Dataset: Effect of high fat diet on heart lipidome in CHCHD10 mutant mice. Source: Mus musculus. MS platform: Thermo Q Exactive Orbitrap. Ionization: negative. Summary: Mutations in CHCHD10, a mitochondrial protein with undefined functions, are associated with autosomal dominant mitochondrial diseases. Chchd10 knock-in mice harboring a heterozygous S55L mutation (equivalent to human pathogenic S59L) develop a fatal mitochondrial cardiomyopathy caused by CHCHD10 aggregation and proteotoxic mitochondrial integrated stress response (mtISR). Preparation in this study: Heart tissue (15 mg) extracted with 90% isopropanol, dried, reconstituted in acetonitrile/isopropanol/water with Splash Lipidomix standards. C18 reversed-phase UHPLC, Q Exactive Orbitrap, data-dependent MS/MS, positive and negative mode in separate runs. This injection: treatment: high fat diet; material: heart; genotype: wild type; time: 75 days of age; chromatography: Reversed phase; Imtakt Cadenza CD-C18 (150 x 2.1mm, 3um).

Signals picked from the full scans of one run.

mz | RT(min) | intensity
220.659 | 19.33 | 8.7e4
899.613 | 19.39 | 6.7e5
822.602 | 19.39 | 6.1e5
1536.099 | 19.39 | 5.2e5
838.558 | 19.39 | 4.6e5
979.486 | 19.39 | 4.5e5
926.611 | 19.39 | 4.2e5
872.594 | 19.39 | 3.5e5
1585.102 | 19.39 | 3.3e5
1238.647 | 19.39 | 3.1e5
1212.744 | 19.39 | 2.4e5
1186.850 | 19.39 | 2.0e5
1011.175 | 19.39 | 1.9e5
765.528 | 19.39 | 1.7e5
922.513 | 19.41 | 4.5e5
1265.810 | 19.41 | 3.8e5
810.598 | 19.41 | 3.0e5
1578.147 | 19.41 | 2.5e5
979.638 | 19.41 | 1.8e5
865.579 | 19.41 | 1.7e5
855.551 | 19.43 | 7.3e5
791.980 | 19.43 | 2.9e5
1356.082 | 19.43 | 2.0e5
848.619 | 19.43 | 1.6e5
794.155 | 19.43 | 1.4e5
876.517 | 19.44 | 4.1e5
793.134 | 19.44 | 3.1e5
890.534 | 19.44 | 2.8e5
791.957 | 19.44 | 2.2e5
794.139 | 19.44 | 1.1e5
1584.098 | 19.46 | 3.5e5
792.675 | 19.46 | 2.3e5
885.548 | 19.46 | 1.0e5
816.556 | 19.46 | 9.2e4
836.544 | 19.48 | 6.5e5
756.554 | 19.48 | 5.2e5
730.539 | 19.48 | 4.8e5
877.528 | 19.48 | 3.8e5
1281.844 | 19.48 | 2.8e5
928.532 | 19.48 | 2.3e5
923.515 | 19.48 | 1.9e5
828.573 | 19.48 | 1.2e5
602.890 | 19.48 | 1.0e5
1297.837 | 19.48 | 9.1e4
635.881 | 19.48 | 7.6e4
891.598 | 19.50 | 3.6e5
789.549 | 19.50 | 1.7e5
910.646 | 19.50 | 1.1e5
632.886 | 19.50 | 8.2e4
1567.090 | 19.52 | 1.2e5
1574.127 | 19.52 | 1.1e5
664.309 | 19.52 | 8.9e4
890.591 | 19.52 | 7.4e4
816.611 | 19.54 | 7.2e5
592.865 | 19.54 | 1.7e5
886.519 | 19.54 | 1.1e5
312.172 | 19.54 | 1.1e5
755.564 | 19.54 | 9.0e4
265.148 | 19.54 | 7.5e4
736.571 | 19.56 | 6.0e5
231.931 | 19.56 | 3.1e5
296.437 | 19.56 | 2.6e5
1518.092 | 19.56 | 2.3e5
760.588 | 19.56 | 2.0e5
1238.644 | 19.56 | 1.9e5
1495.092 | 19.56 | 1.9e5
1223.687 | 19.56 | 1.6e5
634.881 | 19.56 | 1.4e5
1266.981 | 19.56 | 1.2e5
1526.097 | 19.58 | 3.5e5
1186.918 | 19.58 | 2.2e5
803.580 | 19.58 | 2.1e5
296.688 | 19.58 | 2.1e5
1186.559 | 19.58 | 1.9e5
1184.723 | 19.58 | 1.6e5
232.789 | 19.58 | 6.1e4
746.549 | 19.60 | 7.3e5
894.623 | 19.60 | 4.7e5
813.539 | 19.60 | 4.6e5
1452.078 | 19.60 | 2.7e5
703.538 | 19.60 | 1.9e5
473.282 | 19.60 | 1.8e5
880.502 | 19.60 | 1.7e5
1512.135 | 19.62 | 6.9e5
1214.760 | 19.62 | 5.0e5
1580.162 | 19.62 | 4.8e5
874.578 | 19.62 | 4.4e5
592.364 | 19.62 | 2.9e5
1381.854 | 19.62 | 2.9e5
1515.146 | 19.62 | 1.9e5
1478.090 | 19.62 | 1.5e5
1454.084 | 19.62 | 1.4e5
1554.135 | 19.64 | 5.7e5
986.171 | 19.64 | 5.7e5
1594.198 | 19.64 | 5.3e5
870.621 | 19.64 | 3.5e5
1562.152 | 19.64 | 3.0e5
1379.974 | 19.64 | 2.4e5
1488.138 | 19.64 | 2.4e5
777.637 | 19.64 | 2.1e5
1537.131 | 19.64 | 1.4e5
1365.975 | 19.66 | 6.7e5
837.621 | 19.66 | 1.8e5
249.978 | 19.66 | 1.3e5
884.578 | 19.67 | 2.0e5
834.252 | 19.67 | 1.2e5
208.280 | 19.67 | 6.0e4
208.154 | 19.69 | 4.3e5
1563.153 | 19.69 | 3.2e5
1366.482 | 19.69 | 2.4e5
831.968 | 19.69 | 2.0e5
971.679 | 19.69 | 1.3e5
773.537 | 19.69 | 1.0e5
1509.174 | 19.71 | 4.6e5
1535.189 | 19.71 | 4.0e5
786.602 | 19.71 | 3.4e5
916.571 | 19.71 | 2.5e5
968.583 | 19.71 | 2.2e5
208.405 | 19.71 | 2.0e5
831.990 | 19.71 | 1.9e5
1365.483 | 19.71 | 1.4e5
973.688 | 19.71 | 1.3e5
474.285 | 19.71 | 6.2e4
908.638 | 19.73 | 7.1e5
702.540 | 19.73 | 7.0e5
793.599 | 19.73 | 6.1e5
1355.842 | 19.73 | 4.7e5
1562.257 | 19.73 | 3.0e5
804.710 | 19.73 | 1.6e5
1551.183 | 19.73 | 1.3e5
1019.540 | 19.73 | 1.2e5
1379.494 | 19.73 | 1.2e5
907.626 | 19.73 | 1.1e5
988.698 | 19.73 | 9.5e4
820.619 | 19.75 | 7.7e5
601.516 | 19.75 | 3.4e5
962.565 | 19.75 | 2.0e5
930.625 | 19.75 | 1.1e5
200.910 | 19.75 | 9.4e4
652.514 | 19.75 | 9.3e4
1578.151 | 19.75 | 9.0e4
933.589 | 19.75 | 8.8e4
923.646 | 19.77 | 2.0e5
892.606 | 19.77 | 1.4e5
789.616 | 19.77 | 6.5e4
1582.177 | 19.79 | 6.0e5
1553.200 | 19.79 | 4.1e5
1571.124 | 19.81 | 1.4e5
816.577 | 19.83 | 7.2e5
754.567 | 19.83 | 6.7e5
1514.152 | 19.83 | 4.7e5
1522.120 | 19.83 | 3.9e5
1485.174 | 19.83 | 3.4e5
798.597 | 19.83 | 3.0e5
928.617 | 19.83 | 2.2e5
1590.157 | 19.83 | 2.1e5
1537.206 | 19.83 | 1.6e5
857.564 | 19.83 | 1.6e5
1548.133 | 19.83 | 1.3e5
924.651 | 19.83 | 1.2e5
1215.762 | 19.83 | 1.1e5
878.535 | 19.83 | 8.1e4
1481.113 | 19.83 | 7.9e4
214.659 | 19.83 | 7.7e4
875.614 | 19.85 | 6.5e5
848.596 | 19.85 | 3.2e5
1542.175 | 19.85 | 2.6e5
1574.145 | 19.85 | 1.5e5
930.546 | 19.85 | 9.6e4
856.549 | 19.85 | 8.0e4
1588.152 | 19.85 | 7.5e4
1454.095 | 19.87 | 3.2e5
769.621 | 19.87 | 2.4e5
1512.198 | 19.87 | 1.9e5
847.564 | 19.87 | 1.5e5
913.631 | 19.87 | 1.2e5
1478.096 | 19.87 | 1.2e5
943.600 | 19.87 | 1.1e5
1237.762 | 19.89 | 5.8e5
866.591 | 19.89 | 3.8e5
1261.765 | 19.89 | 2.6e5
1233.733 | 19.89 | 2.6e5
1173.734 | 19.89 | 2.5e5
868.602 | 19.89 | 2.2e5
695.504 | 19.89 | 1.7e5
842.629 | 19.89 | 1.6e5
819.616 | 19.89 | 1.6e5
1506.123 | 19.89 | 1.5e5
798.603 | 19.89 | 1.5e5
1520.103 | 19.89 | 1.4e5
1263.072 | 19.89 | 1.2e5
1503.096 | 19.89 | 1.1e5
727.615 | 19.89 | 1.1e5
879.547 | 19.89 | 1.1e5
1579.213 | 19.89 | 9.1e4
1494.090 | 19.89 | 8.8e4
872.652 | 19.89 | 8.6e4
550.521 | 19.89 | 8.0e4
903.608 | 19.89 | 7.6e4
821.552 | 19.89 | 7.1e4
897.634 | 19.90 | 4.8e5
586.497 | 19.90 | 3.2e5
837.546 | 19.90 | 1.5e5
219.015 | 19.90 | 1.2e5
664.515 | 19.90 | 1.2e5
856.505 | 19.90 | 1.0e5
535.520 | 19.90 | 9.9e4
942.585 | 19.90 | 9.7e4
824.520 | 19.90 | 8.0e4
784.504 | 19.90 | 7.5e4
1279.826 | 19.92 | 4.1e5
876.616 | 19.92 | 3.5e5
811.525 | 19.92 | 2.2e5
862.519 | 19.92 | 1.2e5
994.598 | 19.92 | 1.2e5
890.630 | 19.92 | 9.9e4
235.926 | 19.92 | 7.8e4
866.629 | 19.94 | 4.6e5
628.553 | 19.94 | 3.1e5
842.533 | 19.94 | 2.7e5
696.507 | 19.94 | 1.2e5
838.597 | 19.94 | 7.1e4
896.639 | 19.96 | 2.9e5
934.617 | 19.96 | 8.9e4
747.518 | 19.96 | 8.2e4
618.524 | 19.96 | 7.7e4
872.656 | 19.96 | 7.7e4
950.609 | 19.96 | 7.2e4
836.640 | 19.96 | 6.5e4
722.550 | 19.98 | 6.1e5
825.604 | 19.98 | 5.5e5
645.542 | 19.98 | 2.9e5
249.978 | 19.98 | 1.4e5
851.518 | 19.98 | 7.5e4
1331.819 | 19.98 | 7.3e4
969.589 | 19.98 | 6.6e4
877.533 | 19.98 | 6.6e4
888.603 | 19.98 | 6.1e4
1504.109 | 20.00 | 1.7e5
748.566 | 20.00 | 1.5e5
1590.182 | 20.00 | 1.2e5
1528.108 | 20.00 | 1.0e5
859.526 | 20.00 | 9.9e4
870.565 | 20.00 | 9.0e4
1561.202 | 20.00 | 8.9e4
861.539 | 20.02 | 6.7e5
1570.118 | 20.02 | 1.3e5
1572.133 | 20.02 | 1.2e5
690.529 | 20.02 | 6.7e4
964.496 | 20.02 | 6.2e4
622.542 | 20.04 | 6.5e5
639.532 | 20.04 | 5.5e5
1554.126 | 20.04 | 5.0e5
839.558 | 20.04 | 4.5e5
912.536 | 20.04 | 4.3e5
906.515 | 20.04 | 1.6e5
1552.107 | 20.04 | 1.2e5
612.513 | 20.04 | 1.1e5
963.644 | 20.04 | 8.8e4
980.524 | 20.04 | 7.9e4
797.550 | 20.04 | 7.3e4
1238.768 | 20.06 | 3.4e5
918.660 | 20.06 | 2.3e5
786.527 | 20.06 | 2.1e5
1544.104 | 20.06 | 1.5e5
601.516 | 20.06 | 1.5e5
1576.106 | 20.06 | 1.3e5
1497.110 | 20.06 | 1.1e5
715.576 | 20.06 | 1.1e5
929.527 | 20.06 | 1.0e5
1034.739 | 20.06 | 9.9e4
582.510 | 20.06 | 8.5e4
309.171 | 20.06 | 6.4e4
1522.121 | 20.08 | 3.4e5
584.526 | 20.08 | 2.0e5
782.569 | 20.08 | 1.2e5
1549.136 | 20.08 | 7.1e4
820.586 | 20.10 | 6.7e5
824.618 | 20.10 | 2.0e5
828.518 | 20.10 | 1.2e5
1135.719 | 20.10 | 9.2e4
1513.103 | 20.10 | 6.5e4
1490.116 | 20.12 | 1.6e5
802.518 | 20.12 | 1.0e5
1178.781 | 20.12 | 9.7e4
1532.163 | 20.12 | 8.1e4
1498.116 | 20.12 | 8.0e4
829.534 | 20.14 | 3.5e5
908.639 | 20.14 | 3.3e5
807.548 | 20.14 | 2.2e5
820.547 | 20.14 | 2.2e5
880.530 | 20.14 | 2.0e5
1008.722 | 20.14 | 1.9e5
1538.116 | 20.14 | 6.9e4
1540.131 | 20.14 | 6.4e4
868.645 | 20.16 | 4.4e5
976.696 | 20.16 | 2.8e5
892.643 | 20.16 | 2.6e5
1512.101 | 20.16 | 8.5e4
688.529 | 20.16 | 8.2e4
897.518 | 20.16 | 8.2e4
874.512 | 20.16 | 7.5e4
760.566 | 20.18 | 3.5e5
790.575 | 20.18 | 2.4e5
943.673 | 20.18 | 1.8e5
832.545 | 20.18 | 8.6e4
714.545 | 20.20 | 2.5e5
807.596 | 20.20 | 1.9e5
892.681 | 20.20 | 8.0e4
838.560 | 20.21 | 3.8e5
820.613 | 20.21 | 2.1e5
914.611 | 20.21 | 1.9e5
855.549 | 20.21 | 1.3e5
952.628 | 20.21 | 7.0e4
833.571 | 20.21 | 6.3e4
982.602 | 20.21 | 6.1e4
1586.952 | 20.23 | 1.6e5
822.634 | 20.23 | 7.1e4
698.550 | 20.25 | 7.7e5
1152.764 | 20.25 | 2.0e5
863.613 | 20.25 | 1.2e5
788.550 | 20.25 | 1.1e5
1401.883 | 20.25 | 6.8e4
906.549 | 20.25 | 6.1e4
816.613 | 20.27 | 5.0e5
910.656 | 20.27 | 2.9e5
1369.858 | 20.27 | 2.1e5
917.659 | 20.27 | 7.7e4
834.636 | 20.29 | 6.5e5
790.602 | 20.29 | 5.5e5
857.676 | 20.29 | 4.4e5
757.618 | 20.29 | 2.9e5
838.633 | 20.29 | 2.6e5
953.620 | 20.29 | 2.2e5
1277.720 | 20.29 | 2.1e5
868.607 | 20.29 | 1.9e5
979.695 | 20.29 | 1.8e5
1193.741 | 20.29 | 1.7e5
1225.706 | 20.29 | 1.5e5
1240.661 | 20.29 | 1.4e5
1183.719 | 20.29 | 1.1e5
1271.702 | 20.29 | 9.7e4
601.896 | 20.29 | 9.0e4
1294.706 | 20.29 | 7.7e4
947.604 | 20.29 | 7.6e4
992.703 | 20.29 | 6.9e4
1590.290 | 20.29 | 6.7e4
606.381 | 20.29 | 6.5e4
962.565 | 20.29 | 6.2e4
296.941 | 20.29 | 6.2e4
231.932 | 20.31 | 3.7e5
807.617 | 20.31 | 2.9e5
896.579 | 20.31 | 1.9e5
602.892 | 20.31 | 1.6e5
902.623 | 20.31 | 1.6e5
633.885 | 20.31 | 1.5e5
265.148 | 20.31 | 1.3e5
755.576 | 20.31 | 1.3e5
632.886 | 20.31 | 1.1e5
593.372 | 20.31 | 1.1e5
869.680 | 20.31 | 9.5e4
636.878 | 20.31 | 9.2e4
737.570 | 20.31 | 8.7e4
681.528 | 20.31 | 7.9e4
1219.753 | 20.33 | 9.6e4
852.654 | 20.33 | 6.7e4
1575.227 | 20.35 | 2.8e5
872.640 | 20.35 | 2.5e5
933.540 | 20.35 | 1.0e5
808.586 | 20.37 | 2.4e5
1551.225 | 20.37 | 2.0e5
989.509 | 20.37 | 9.4e4
783.633 | 20.37 | 8.5e4
767.579 | 20.37 | 6.4e4
1555.128 | 20.37 | 6.3e4
850.560 | 20.37 | 6.2e4
1582.157 | 20.39 | 6.9e5
865.572 | 20.39 | 3.5e5
894.661 | 20.39 | 1.7e5
200.647 | 20.39 | 1.0e5
826.641 | 20.39 | 9.6e4
960.669 | 20.39 | 7.7e4
1590.184 | 20.39 | 7.0e4
920.676 | 20.39 | 6.4e4
841.572 | 20.41 | 3.4e5
1558.158 | 20.41 | 2.8e5
862.536 | 20.41 | 2.1e5
900.552 | 20.41 | 1.2e5
908.533 | 20.41 | 1.2e5
876.548 | 20.41 | 1.1e5
965.661 | 20.41 | 8.5e4
989.659 | 20.41 | 8.4e4
297.243 | 20.41 | 6.3e4
740.561 | 20.43 | 3.0e5
886.538 | 20.43 | 1.6e5
932.535 | 20.43 | 1.4e5
1580.141 | 20.43 | 1.0e5
1554.127 | 20.43 | 6.3e4
1251.720 | 20.45 | 6.9e4
860.598 | 20.45 | 6.8e4
